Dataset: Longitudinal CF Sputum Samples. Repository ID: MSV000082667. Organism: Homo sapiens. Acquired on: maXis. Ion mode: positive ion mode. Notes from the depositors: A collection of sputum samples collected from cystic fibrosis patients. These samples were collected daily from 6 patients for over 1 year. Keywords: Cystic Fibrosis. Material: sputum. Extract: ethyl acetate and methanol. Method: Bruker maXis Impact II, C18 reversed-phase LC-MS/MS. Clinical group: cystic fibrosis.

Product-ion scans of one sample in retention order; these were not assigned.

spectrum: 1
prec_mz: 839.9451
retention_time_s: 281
x: [839.945,539.278,440.218,441.211,757.397,349.149,756.898,331.141,494.259,593.316,836.408,796.868,837.409,363.164,830.432,708.395,838.393,276.120]
rel: [1.000,0.664,0.344,0.218,0.213,0.206,0.197,0.194,0.187,0.187,0.165,0.164,0.163,0.161,0.156,0.147,0.145,0.144]

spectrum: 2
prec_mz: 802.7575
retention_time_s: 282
x: [655.360,704.897,417.719,656.363,245.076,705.400,263.142,655.856,344.145,499.746,499.246,786.926,786.428,549.287,787.423,229.156,217.082,606.327]
rel: [1.000,0.626,0.623,0.516,0.435,0.414,0.365,0.354,0.348,0.347,0.334,0.327,0.282,0.279,0.246,0.241,0.236,0.232]

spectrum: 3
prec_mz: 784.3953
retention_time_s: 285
x: [784.405,739.867,782.479,136.076,781.420,625.324,235.109,347.153,276.113,701.374,723.981,624.828,780.419,525.229,625.817,616.351,546.314,184.068]
rel: [1.000,0.199,0.191,0.153,0.123,0.121,0.117,0.111,0.109,0.106,0.106,0.102,0.102,0.100,0.095,0.093,0.092,0.091]

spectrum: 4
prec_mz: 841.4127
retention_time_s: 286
x: [841.412,349.148,276.118,448.216,796.882,347.156,704.361,797.392,703.856,616.349,202.084,120.080,331.138,677.293,460.246,201.087,745.377,136.077]
rel: [1.000,0.223,0.152,0.143,0.143,0.141,0.139,0.133,0.094,0.088,0.085,0.085,0.075,0.068,0.066,0.061,0.059,0.054]

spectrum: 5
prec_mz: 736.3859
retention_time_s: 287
x: [229.153,733.372,159.092,136.073,215.138,736.390,672.346,187.146,671.345,515.246,705.777,595.767,679.625,491.247,732.416,300.180,359.168,734.675]
rel: [1.000,0.272,0.194,0.190,0.186,0.185,0.175,0.169,0.169,0.168,0.167,0.166,0.156,0.148,0.146,0.140,0.138,0.137]

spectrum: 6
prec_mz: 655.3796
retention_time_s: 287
x: [442.263,359.171,571.321,472.256,212.103,246.090,231.168,229.157,509.272,572.326,166.085,86.099,242.148,360.184,543.331,325.186,429.207,444.266]
rel: [1.000,0.535,0.503,0.502,0.450,0.410,0.378,0.363,0.312,0.282,0.276,0.275,0.274,0.267,0.241,0.221,0.192,0.189]

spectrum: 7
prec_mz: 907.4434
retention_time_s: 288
x: [682.359,486.238,683.349,654.346,425.275,333.138,426.269,904.783,583.284,797.886,904.497,904.669,748.734,830.458,863.392,787.387,86.096,462.178]
rel: [1.000,0.489,0.483,0.261,0.256,0.181,0.174,0.170,0.161,0.152,0.143,0.139,0.132,0.132,0.127,0.123,0.116,0.113]

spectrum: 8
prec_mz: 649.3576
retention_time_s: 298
x: [372.157,485.243,243.117,120.080,215.121,234.129,262.122,373.161,201.066,384.225,558.818,539.556,457.254,616.287,572.295,136.072,235.125,486.245]
rel: [1.000,0.743,0.644,0.301,0.197,0.189,0.186,0.184,0.142,0.131,0.131,0.112,0.111,0.107,0.105,0.105,0.105,0.102]

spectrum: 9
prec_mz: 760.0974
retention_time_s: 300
x: [215.137,120.082,760.107,316.158,86.097,589.250,486.236,203.066,166.086,385.178,692.752,500.199,320.162,136.074,458.236,229.155,342.160,599.322]
rel: [1.000,0.484,0.477,0.476,0.443,0.423,0.371,0.365,0.306,0.257,0.256,0.235,0.228,0.223,0.220,0.203,0.200,0.197]

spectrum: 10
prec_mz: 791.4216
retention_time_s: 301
x: [791.419,605.550,606.548,120.066,761.896,789.644,789.757,187.106,221.112,603.532,765.908,788.073,492.282,782.418,129.105,762.445,217.141,781.177]
rel: [1.000,0.987,0.270,0.206,0.175,0.156,0.144,0.141,0.138,0.134,0.133,0.120,0.119,0.117,0.113,0.112,0.110,0.107]

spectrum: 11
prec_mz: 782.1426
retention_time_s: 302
x: [782.142,243.107,778.387,716.392,780.053,258.104,714.322,778.120,617.761,120.083,617.252,717.381,703.705,263.101,779.435,616.231,211.103,317.188]
rel: [1.000,0.258,0.248,0.231,0.219,0.208,0.206,0.204,0.203,0.202,0.188,0.183,0.178,0.177,0.175,0.169,0.167,0.166]

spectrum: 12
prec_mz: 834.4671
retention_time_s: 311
x: [834.466,450.237,563.317,390.178,155.123,832.453,405.182,216.098,519.222,747.416,322.137,166.085,451.246,775.468,203.107,776.470,730.895,217.130]
rel: [1.000,0.314,0.294,0.148,0.143,0.130,0.128,0.126,0.122,0.122,0.118,0.117,0.112,0.107,0.105,0.098,0.096,0.094]

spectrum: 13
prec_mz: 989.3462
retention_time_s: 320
x: [401.206,284.124,402.205,213.089,220.108,502.251,314.134,166.059,237.134,589.288,525.259,120.080,372.202,159.095,357.142,240.154,285.129,527.640]
rel: [1.000,0.314,0.279,0.220,0.170,0.146,0.145,0.137,0.128,0.126,0.120,0.118,0.118,0.110,0.099,0.098,0.096,0.096]

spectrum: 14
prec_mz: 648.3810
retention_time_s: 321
x: [229.154,217.136,598.356,470.270,315.168,428.247,230.154,245.131,357.178,570.358,104.053,400.263,440.253,528.287,312.189,129.101,316.163,644.859]
rel: [1.000,0.302,0.191,0.159,0.144,0.143,0.115,0.099,0.096,0.095,0.092,0.090,0.082,0.076,0.073,0.071,0.069,0.065]

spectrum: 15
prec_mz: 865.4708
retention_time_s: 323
x: [865.464,120.078,605.545,405.214,668.816,606.541,807.811,852.106,225.126,846.617,863.463,607.724,648.360,439.250,548.640,848.487,815.433,489.276]
rel: [1.000,0.201,0.156,0.134,0.123,0.120,0.120,0.119,0.111,0.109,0.108,0.105,0.104,0.103,0.102,0.102,0.101,0.100]

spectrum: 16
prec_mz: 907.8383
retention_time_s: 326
x: [907.831,249.127,777.928,216.097,868.462,777.357,253.121,284.206,630.328,362.202,188.098,778.414,865.481,786.915,819.932,686.858,417.747,744.020]
rel: [1.000,0.446,0.320,0.269,0.229,0.174,0.166,0.162,0.143,0.139,0.120,0.120,0.117,0.115,0.113,0.109,0.107,0.104]

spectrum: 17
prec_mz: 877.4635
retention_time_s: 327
x: [778.425,777.920,382.200,295.168,216.097,793.447,778.927,495.281,777.361,678.299,787.434,182.081,721.380,687.365,873.110,877.473,722.376,730.894]
rel: [1.000,0.799,0.611,0.524,0.517,0.460,0.452,0.394,0.358,0.344,0.325,0.312,0.302,0.293,0.291,0.283,0.262,0.259]

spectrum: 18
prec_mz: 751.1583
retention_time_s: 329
x: [739.909,751.164,740.663,403.187,740.147,739.679,739.643,606.549,735.406,740.396,735.157,605.546,120.080,361.269,748.396,748.618,667.915,611.390]
rel: [1.000,0.539,0.433,0.283,0.269,0.235,0.214,0.213,0.213,0.209,0.195,0.169,0.161,0.138,0.133,0.133,0.132,0.127]

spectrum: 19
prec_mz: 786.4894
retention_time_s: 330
x: [605.550,603.533,786.482,237.127,397.279,676.402,604.538,761.497,484.287,121.083,606.556,743.420,750.210,668.424,261.143,424.730,745.094,741.472]
rel: [1.000,0.340,0.260,0.162,0.148,0.130,0.117,0.112,0.109,0.106,0.104,0.098,0.095,0.090,0.089,0.080,0.079,0.078]

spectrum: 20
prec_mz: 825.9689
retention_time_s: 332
x: [825.969,434.242,547.326,759.484,646.393,306.147,390.183,760.489,435.244,779.374,519.222,666.292,436.242,234.120,549.329,673.390,780.381,548.327]
rel: [1.000,0.994,0.759,0.418,0.405,0.358,0.260,0.238,0.228,0.197,0.189,0.181,0.174,0.171,0.170,0.134,0.127,0.117]

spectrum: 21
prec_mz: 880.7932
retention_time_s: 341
x: [294.180,129.102,825.760,739.839,740.341,860.910,166.083,242.185,878.473,826.100,407.266,796.889,796.411,861.393,705.432,806.479,825.414,600.758]
rel: [1.000,0.442,0.400,0.331,0.324,0.211,0.195,0.194,0.189,0.186,0.178,0.170,0.164,0.164,0.153,0.147,0.136,0.132]

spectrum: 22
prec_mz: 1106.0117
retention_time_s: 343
x: [1106.023,253.116,713.438,935.081,431.256,805.462,1051.916,1102.544,112.077,313.190,985.845,873.433,993.997,157.049,895.050,926.593,889.508,933.918]
rel: [1.000,0.123,0.120,0.092,0.086,0.079,0.076,0.076,0.072,0.071,0.069,0.068,0.067,0.067,0.066,0.066,0.065,0.063]

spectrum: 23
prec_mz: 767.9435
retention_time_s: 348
x: [767.947,403.197,393.225,619.392,649.885,516.287,506.309,723.410,650.389,187.140,272.160,702.366,237.122,498.275,620.402,586.723,385.185,723.918]
rel: [1.000,0.549,0.458,0.385,0.373,0.353,0.323,0.240,0.211,0.204,0.204,0.201,0.179,0.170,0.166,0.153,0.151,0.146]

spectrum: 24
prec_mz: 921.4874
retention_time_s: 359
x: [243.132,261.145,374.230,244.137,536.255,437.191,791.421,735.368,778.374,792.421,735.870,215.138,356.218,487.318,734.878,366.142,791.925,295.118]
rel: [1.000,0.322,0.259,0.254,0.243,0.229,0.228,0.211,0.170,0.170,0.159,0.157,0.156,0.141,0.139,0.126,0.123,0.119]

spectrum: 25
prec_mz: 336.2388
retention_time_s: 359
x: [129.102,186.124,211.203,84.080,281.197,225.141,299.204,207.154,125.062,208.105,127.040,123.115,300.225,219.130,130.101,95.081,199.990,271.220]
rel: [1.000,0.352,0.205,0.173,0.129,0.115,0.109,0.105,0.105,0.085,0.080,0.073,0.072,0.070,0.067,0.065,0.064,0.063]

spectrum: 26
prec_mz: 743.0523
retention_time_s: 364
x: [605.550,184.072,603.536,267.112,606.554,295.111,604.798,578.296,437.194,645.320,136.072,403.190,484.322,669.347,339.287,536.253,528.273,538.253]
rel: [1.000,0.746,0.267,0.202,0.185,0.174,0.163,0.132,0.126,0.114,0.110,0.110,0.104,0.101,0.100,0.097,0.096,0.096]

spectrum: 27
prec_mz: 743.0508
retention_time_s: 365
x: [605.553,184.072,437.188,603.536,366.144,606.550,707.347,601.515,439.199,741.369,740.661,527.785,366.290,721.714,230.162,172.069,578.284,373.238]
rel: [1.000,0.693,0.335,0.293,0.219,0.153,0.138,0.123,0.122,0.115,0.115,0.110,0.105,0.105,0.101,0.100,0.097,0.090]

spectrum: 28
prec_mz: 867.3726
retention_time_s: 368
x: [453.165,454.168,455.167,437.193,605.541,456.163,259.099]
rel: [1.000,0.230,0.103,0.063,0.041,0.022,0.020]

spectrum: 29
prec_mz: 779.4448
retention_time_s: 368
x: [437.194,438.195,415.211,389.306,361.276,416.210,390.314,184.070,591.565,439.201,592.564,392.287,347.190,640.577,367.208,637.550,751.904,362.271]
rel: [1.000,0.320,0.272,0.255,0.217,0.179,0.156,0.147,0.131,0.125,0.118,0.116,0.094,0.093,0.087,0.087,0.084,0.082]

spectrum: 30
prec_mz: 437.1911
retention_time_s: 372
x: [437.193,289.142,190.965,95.086,149.130,235.171,272.156,219.135,335.228,270.102,425.095,239.957,302.180,415.160,375.254]
rel: [1.000,0.138,0.111,0.082,0.075,0.074,0.071,0.070,0.068,0.064,0.058,0.055,0.054,0.054,0.053]

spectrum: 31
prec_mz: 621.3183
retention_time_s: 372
x: [249.157,136.074,277.153,250.156,606.785,618.491,606.338,209.190,283.020,197.049,437.193,355.108,566.956,458.757,550.624,278.171,497.244,372.195]
rel: [1.000,0.757,0.305,0.180,0.136,0.125,0.114,0.113,0.109,0.106,0.105,0.104,0.103,0.100,0.099,0.098,0.094,0.093]

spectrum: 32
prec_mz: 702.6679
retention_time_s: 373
x: [184.072,659.312,339.285,512.247,255.095,386.188,273.108,337.269,185.072,364.262,425.212,358.194,269.111,136.075,515.234,669.302,229.120,660.329]
rel: [1.000,0.188,0.174,0.159,0.134,0.114,0.107,0.104,0.074,0.070,0.069,0.068,0.067,0.064,0.062,0.060,0.059,0.045]

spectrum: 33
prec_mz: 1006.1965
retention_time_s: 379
x: [414.168,283.128,513.235,1004.519,136.076,295.111,343.201,998.522,964.823,910.157,866.465,965.185,284.138,415.167,857.393,396.162,964.486,644.275]
rel: [1.000,0.968,0.532,0.435,0.311,0.213,0.212,0.187,0.172,0.172,0.154,0.154,0.145,0.138,0.138,0.123,0.108,0.108]

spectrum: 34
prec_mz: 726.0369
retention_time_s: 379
x: [361.270,339.290,364.259,362.274,583.508,337.272,249.154,587.535,484.275,726.042,437.185,585.526,671.373,203.175,724.526,136.072,584.503,269.223]
rel: [1.000,0.357,0.321,0.286,0.240,0.239,0.157,0.139,0.136,0.095,0.094,0.093,0.092,0.086,0.085,0.082,0.081,0.074]

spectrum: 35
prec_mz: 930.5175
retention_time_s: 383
x: [358.172,472.252,230.111,359.168,341.150,911.573,326.172,818.434,605.548,611.765,807.972,147.076,409.223,791.549,856.532,726.997,581.484,834.552]
rel: [1.000,0.118,0.106,0.105,0.104,0.080,0.079,0.075,0.074,0.071,0.071,0.067,0.064,0.063,0.062,0.062,0.061,0.061]

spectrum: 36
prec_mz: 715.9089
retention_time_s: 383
x: [184.073,715.906,437.195,215.144,339.290,577.522,578.520,438.203,300.293,575.506,340.291,246.078,159.088,441.298,302.322,576.540,437.282,213.119]
rel: [1.000,0.905,0.659,0.420,0.368,0.246,0.246,0.168,0.159,0.159,0.135,0.110,0.106,0.102,0.098,0.095,0.094,0.092]

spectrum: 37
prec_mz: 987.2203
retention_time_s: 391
x: [358.174,359.175,987.212,471.255,478.292,878.910,980.888,606.548,584.338,586.345,605.567,360.239,480.297,604.598,472.256,147.077,530.766,577.548]
rel: [1.000,0.236,0.204,0.190,0.112,0.112,0.086,0.084,0.071,0.070,0.070,0.070,0.070,0.066,0.061,0.060,0.059,0.059]

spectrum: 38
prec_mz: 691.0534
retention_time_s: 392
x: [184.073,689.439,688.710,441.178,688.411,175.068,631.376,460.166,627.011,559.629,677.631,111.115,590.749,347.369,359.238,252.146,341.157,642.902]
rel: [1.000,0.177,0.163,0.136,0.116,0.113,0.093,0.092,0.088,0.083,0.083,0.082,0.081,0.079,0.079,0.078,0.078,0.077]

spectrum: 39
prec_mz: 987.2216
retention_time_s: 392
x: [358.171,542.320,359.174,471.258,666.653,987.217,520.338,981.195,815.912,506.285,606.547,147.076,86.096,341.151,584.331,478.293,587.312,480.337]
rel: [1.000,0.130,0.111,0.088,0.060,0.060,0.059,0.050,0.045,0.043,0.042,0.040,0.040,0.039,0.039,0.039,0.037,0.036]

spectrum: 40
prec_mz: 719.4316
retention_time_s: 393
x: [184.073,467.317,200.101,339.281,577.515,356.291,339.265,340.289,120.080,185.075,184.134,268.223,171.121,575.502,579.525,614.407,253.118,578.521]
rel: [1.000,0.131,0.100,0.083,0.076,0.075,0.068,0.065,0.056,0.049,0.045,0.031,0.031,0.031,0.029,0.025,0.024,0.024]

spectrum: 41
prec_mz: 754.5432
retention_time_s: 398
x: [754.539,382.266,495.353,260.196,467.356,313.273,361.273,268.225,383.270,339.284,468.359,129.104,87.056,363.286,147.114,337.271,373.282,496.355]
rel: [1.000,0.313,0.176,0.139,0.133,0.102,0.082,0.079,0.063,0.056,0.055,0.051,0.049,0.044,0.039,0.037,0.030,0.025]

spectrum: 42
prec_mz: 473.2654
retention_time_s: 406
x: [433.231,415.226,313.277,274.069,119.091,268.116,145.997,465.830,342.240,386.177,471.306,328.250,169.090,335.121,271.109,467.202,335.255]
rel: [1.000,0.343,0.148,0.133,0.119,0.092,0.087,0.081,0.073,0.070,0.065,0.062,0.059,0.058,0.055,0.055,0.054]

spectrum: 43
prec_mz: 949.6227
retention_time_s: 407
x: [496.340,497.344,518.319,184.073,604.601,498.343,519.323,104.109,478.330,605.602,586.590]
rel: [1.000,0.212,0.113,0.083,0.049,0.043,0.037,0.035,0.033,0.030,0.021]

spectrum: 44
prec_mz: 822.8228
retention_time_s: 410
x: [522.353,184.073,523.354,544.331,302.302,810.997,820.603,816.488,185.076,269.115,546.344,159.093,706.036,819.211,604.379,660.908,683.617,292.103]
rel: [1.000,0.585,0.325,0.291,0.130,0.074,0.070,0.066,0.062,0.061,0.054,0.046,0.046,0.044,0.043,0.042,0.042,0.040]

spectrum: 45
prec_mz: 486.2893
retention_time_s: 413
x: [313.273,314.276,98.984,155.012,173.020,239.236,341.287,240.239,95.087,103.074,342.301,109.101,104.105]
rel: [1.000,0.202,0.128,0.090,0.037,0.034,0.029,0.029,0.028,0.026,0.024,0.023,0.022]

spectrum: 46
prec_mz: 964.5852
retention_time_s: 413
x: [480.306,481.310,339.288,340.292,462.295,482.311,463.302,482.355,419.256,341.294,464.301,483.318,216.064,483.358,420.260]
rel: [1.000,0.515,0.444,0.217,0.193,0.153,0.102,0.064,0.052,0.035,0.032,0.029,0.025,0.022,0.022]

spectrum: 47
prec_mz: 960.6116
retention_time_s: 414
x: [480.305,339.287,481.308,482.358,462.295,482.308,340.290,463.300,483.362,419.255]
rel: [1.000,0.325,0.246,0.179,0.158,0.057,0.054,0.048,0.045,0.033]

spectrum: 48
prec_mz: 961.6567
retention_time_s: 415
x: [482.359,522.355,480.307,483.363,523.358,339.288,481.310,462.296,104.107,484.363,438.295,340.290,504.341,524.358]
rel: [1.000,0.388,0.386,0.202,0.115,0.112,0.091,0.052,0.046,0.037,0.036,0.031,0.027,0.024]

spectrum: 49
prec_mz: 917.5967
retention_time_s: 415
x: [482.358,480.307,438.296,339.289,483.362,481.309,462.295,104.107,439.302,419.255,340.291,463.297,420.285]
rel: [1.000,0.709,0.378,0.295,0.233,0.165,0.135,0.062,0.059,0.048,0.044,0.040,0.038]

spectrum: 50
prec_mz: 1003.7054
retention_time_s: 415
x: [522.353,482.359,1003.706,523.358,483.364,104.107,184.071,504.341,484.364,524.363,480.307,544.337]
rel: [1.000,0.959,0.414,0.287,0.223,0.091,0.059,0.050,0.043,0.042,0.027,0.023]

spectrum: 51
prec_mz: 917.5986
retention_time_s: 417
x: [480.342,482.358,481.344,544.333,438.300,339.288,483.362,104.110,522.353,462.297,439.295,523.356,419.245,485.264,502.324,545.329]
rel: [1.000,0.706,0.258,0.170,0.151,0.145,0.129,0.096,0.078,0.045,0.044,0.040,0.025,0.024,0.023,0.021]

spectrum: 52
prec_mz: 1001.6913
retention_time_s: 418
x: [522.354,480.344,1001.693,523.355,482.358,481.349,104.108,544.342,483.365,524.360,502.325,184.070,504.343,625.449,366.141]
rel: [1.000,0.681,0.390,0.299,0.191,0.158,0.109,0.069,0.052,0.051,0.031,0.031,0.026,0.025,0.021]

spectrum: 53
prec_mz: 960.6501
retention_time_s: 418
x: [522.354,480.344,523.357,481.348,482.357,104.107,184.072,544.337,524.361,504.344,438.299,483.358,339.284]
rel: [1.000,0.621,0.288,0.146,0.117,0.099,0.078,0.050,0.035,0.031,0.027,0.025,0.022]

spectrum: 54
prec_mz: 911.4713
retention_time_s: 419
x: [911.471,631.555,909.553,544.339,655.558,510.356,630.548,480.337,522.342,193.136,632.562,366.157,283.120,379.260,503.281,529.307,383.159,654.549]
rel: [1.000,0.216,0.176,0.152,0.117,0.116,0.113,0.112,0.098,0.094,0.089,0.081,0.078,0.077,0.077,0.077,0.076,0.076]

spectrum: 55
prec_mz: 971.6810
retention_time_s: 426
x: [508.375,509.377,506.359,510.356,630.619,464.314,507.366,631.618,264.272,104.105,954.725,612.606,530.356,955.730,465.309,613.608,570.346,511.364]
rel: [1.000,0.363,0.335,0.188,0.147,0.113,0.084,0.082,0.080,0.062,0.047,0.043,0.039,0.037,0.033,0.032,0.030,0.029]

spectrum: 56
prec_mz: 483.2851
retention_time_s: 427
x: [443.253,339.288,459.219,104.106,176.993,121.104,480.346,425.237,308.942,313.267,444.265,184.077,340.287,481.340,426.311,179.102,195.001,480.270]
rel: [1.000,0.319,0.171,0.131,0.118,0.073,0.071,0.063,0.061,0.061,0.060,0.059,0.048,0.048,0.046,0.045,0.043,0.040]

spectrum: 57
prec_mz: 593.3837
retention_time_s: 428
x: [544.351,268.228,382.269,200.138,495.354,147.112,450.334,467.356,285.154,319.135,260.193,269.229,468.362,404.225,211.202,432.227,517.311,383.267]
rel: [1.000,0.496,0.474,0.431,0.399,0.289,0.254,0.233,0.230,0.230,0.221,0.191,0.189,0.188,0.163,0.145,0.144,0.142]

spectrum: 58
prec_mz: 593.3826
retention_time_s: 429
x: [544.342,382.269,268.224,200.141,260.194,577.142,269.231,450.330,467.372,285.153,211.205,228.134,495.347,147.111,383.272,319.140,104.106,432.229]
rel: [1.000,0.818,0.540,0.452,0.320,0.301,0.281,0.274,0.266,0.253,0.239,0.236,0.236,0.233,0.225,0.210,0.183,0.179]

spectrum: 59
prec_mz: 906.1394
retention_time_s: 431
x: [906.137,508.374,627.527,452.311,631.566,629.545,628.535,341.300,530.358,494.349,860.357,269.222,453.313,464.320,630.551,731.924,664.370,481.205]
rel: [1.000,0.352,0.183,0.142,0.138,0.136,0.108,0.101,0.096,0.084,0.079,0.073,0.070,0.068,0.065,0.062,0.059,0.059]

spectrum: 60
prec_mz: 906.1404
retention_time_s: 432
x: [906.143,627.525,629.540,630.550,452.306,464.311,184.070,508.375,628.554,341.302,506.363,530.360,360.197,215.135,509.368,454.331,279.100,536.273]
rel: [1.000,0.253,0.232,0.218,0.200,0.191,0.185,0.173,0.096,0.094,0.092,0.082,0.080,0.074,0.073,0.071,0.067,0.066]

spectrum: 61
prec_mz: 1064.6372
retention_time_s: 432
x: [464.309,465.315,366.136,605.561,204.087,446.294,768.584,564.529,742.591,311.314,466.319,712.222,455.244,215.126,343.229,520.620,646.314,693.868]
rel: [1.000,0.190,0.109,0.102,0.082,0.079,0.077,0.071,0.070,0.056,0.056,0.054,0.053,0.052,0.051,0.050,0.050,0.050]

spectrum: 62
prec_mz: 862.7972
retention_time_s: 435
x: [605.548,520.508,603.529,606.554,604.537,862.803,521.511,518.355,540.532,601.515,556.359,184.070,474.363,490.331,502.493,844.620,860.871,682.551]
rel: [1.000,0.964,0.421,0.407,0.326,0.292,0.275,0.265,0.218,0.216,0.178,0.174,0.174,0.169,0.167,0.156,0.139,0.133]

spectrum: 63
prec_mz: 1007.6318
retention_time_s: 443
x: [482.322,341.304,483.323,342.309,464.309,465.315,526.308,421.274,184.072,522.387,484.328,310.316,527.304,524.400,482.430,366.132,276.136,524.372]
rel: [1.000,0.265,0.188,0.112,0.111,0.096,0.086,0.055,0.044,0.042,0.042,0.041,0.031,0.026,0.023,0.023,0.020,0.020]

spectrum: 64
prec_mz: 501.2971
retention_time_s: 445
x: [461.263,443.252,341.302,462.264,495.242,361.272,363.284,477.229,195.005,461.363,176.988,123.114,362.271,269.234]
rel: [1.000,0.191,0.097,0.070,0.059,0.049,0.042,0.034,0.028,0.028,0.025,0.023,0.022,0.022]

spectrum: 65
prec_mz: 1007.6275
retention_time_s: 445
x: [524.368,482.322,483.324,341.303,525.371,464.308,526.286,526.368,484.321,342.308,421.272,465.313,184.070,216.060,522.389,343.314,527.254,508.305]
rel: [1.000,0.858,0.375,0.309,0.251,0.180,0.116,0.068,0.065,0.055,0.054,0.046,0.043,0.043,0.042,0.035,0.034,0.027]

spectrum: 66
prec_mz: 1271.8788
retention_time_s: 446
x: [524.370,525.372,482.323,546.347,1269.955,483.327,184.070,746.608,1268.961,605.548,747.601,526.376,787.607,790.558,1267.945,506.360,788.614,550.387]
rel: [1.000,0.240,0.237,0.130,0.107,0.095,0.078,0.064,0.064,0.059,0.059,0.044,0.038,0.031,0.028,0.028,0.027,0.025]

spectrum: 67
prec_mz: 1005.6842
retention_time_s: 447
x: [524.369,525.372,546.348,184.074,526.374,482.327,507.365,104.105,547.352]
rel: [1.000,0.307,0.109,0.072,0.057,0.049,0.033,0.031,0.029]

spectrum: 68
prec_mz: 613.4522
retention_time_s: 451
x: [264.269,138.054,233.149,265.270,252.265,132.104,144.065,520.507,186.070,126.056,187.145,282.277,253.137,86.099,158.112,265.172,309.132,123.038]
rel: [1.000,0.474,0.430,0.208,0.169,0.141,0.134,0.132,0.128,0.119,0.117,0.098,0.094,0.091,0.090,0.087,0.087,0.079]

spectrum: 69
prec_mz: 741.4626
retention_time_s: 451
x: [184.072,120.080,279.168,605.548,601.519,320.105,603.529,604.538,602.523,338.112,235.104,185.073,741.458,207.109,683.502]
rel: [1.000,0.156,0.110,0.101,0.079,0.050,0.049,0.036,0.035,0.031,0.029,0.025,0.023,0.023,0.021]

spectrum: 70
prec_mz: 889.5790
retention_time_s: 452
x: [629.550,627.531,630.555,631.556,184.073,628.525,341.302,626.522,548.535,625.544,283.018,887.558,400.341,625.510,606.549,632.567,346.281,392.222]
rel: [1.000,0.821,0.695,0.489,0.421,0.336,0.271,0.257,0.236,0.180,0.174,0.174,0.150,0.133,0.120,0.112,0.098,0.090]

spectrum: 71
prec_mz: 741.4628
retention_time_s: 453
x: [184.073,279.168,120.080,320.106,601.516,603.532,605.549,339.286,602.523,280.171,265.253,235.108,337.269,185.075,321.090,470.214,681.494,207.112]
rel: [1.000,0.231,0.127,0.090,0.089,0.084,0.082,0.041,0.037,0.034,0.029,0.028,0.027,0.026,0.026,0.024,0.023,0.021]

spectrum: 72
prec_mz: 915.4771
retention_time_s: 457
x: [915.479,467.327,510.390,466.331,655.579,532.371,533.377,656.565,799.495,628.322,912.161,184.086,149.138,832.660,511.399,532.410,828.105,393.295]
rel: [1.000,0.285,0.202,0.177,0.138,0.124,0.112,0.110,0.102,0.093,0.092,0.090,0.084,0.084,0.082,0.082,0.082,0.080]

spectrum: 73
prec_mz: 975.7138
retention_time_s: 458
x: [510.389,511.394,508.373,466.327,509.379,630.615,104.109,631.619,264.268,510.294,512.397,954.717]
rel: [1.000,0.252,0.211,0.070,0.060,0.053,0.048,0.040,0.037,0.029,0.025,0.023]

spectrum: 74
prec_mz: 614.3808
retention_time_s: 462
x: [138.054,264.269,168.066,204.085,186.077,520.505,366.139,521.512,265.272,502.497,503.496,367.140,139.055,282.282,283.280,489.328,98.064,313.125]
rel: [1.000,0.594,0.499,0.425,0.307,0.296,0.284,0.241,0.196,0.167,0.105,0.097,0.076,0.076,0.074,0.064,0.063,0.057]
